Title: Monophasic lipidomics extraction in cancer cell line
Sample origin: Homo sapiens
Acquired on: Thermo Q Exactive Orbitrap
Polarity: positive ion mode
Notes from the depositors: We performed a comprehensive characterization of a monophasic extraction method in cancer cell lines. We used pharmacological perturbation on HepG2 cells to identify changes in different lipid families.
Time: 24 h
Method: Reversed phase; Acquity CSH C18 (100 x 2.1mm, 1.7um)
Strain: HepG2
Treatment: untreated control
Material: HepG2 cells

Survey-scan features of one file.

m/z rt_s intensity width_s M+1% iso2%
770.5989 536 5.4e5 4 - -
311.2578 536 3.2e5 5 - -
380.2796 536 2.9e5 6 - -
834.5978 537 4.5e6 6 56 -
820.5815 537 3.6e6 6 51 -
828.5728 537 1.1e6 11 - -
755.6039 537 1.0e6 4 - -
932.5745 537 8.9e5 5 - -
812.0132 537 6.3e5 6 - -
860.4789 537 5.8e5 4 - -
943.7429 537 3.0e5 6 - -
759.6372 538 3.3e6 9 - -
866.5909 538 2.4e6 9 43 13
892.6705 538 1.9e6 5 49 -
920.6247 538 1.6e6 4 - -
577.4938 538 1.5e6 7 41 -
546.5244 538 1.3e6 5 47 -
841.5753 538 7.3e5 14 - -
847.6927 538 3.4e5 7 - -
694.6366 538 3.1e5 7 - -
875.7170 538 2.9e5 9 - -
577.5194 540 5.6e6 7 42 8
794.6049 540 3.2e6 5 52 -
564.5353 540 3.1e6 5 43 10
805.6437 540 1.8e6 7 67 -
710.5911 540 1.1e6 5 45 -
819.6592 540 7.9e5 7 54 -
844.5870 540 6.8e5 11 - -
632.5283 540 6.7e5 4 - -
861.7031 540 6.5e5 7 - -
703.5765 540 4.5e5 29 - -
643.5659 540 4.3e5 4 - -
913.5766 541 1.5e6 5 59 -
848.6128 541 1.2e6 4 51 -
818.6392 541 4.4e5 17 - -
833.6644 541 3.8e5 10 - -
716.5213 541 2.9e5 11 - -
608.5250 542 2.4e6 13 - -
269.0994 542 7.2e5 44 - -
1012.6593 542 5.6e5 5 - -
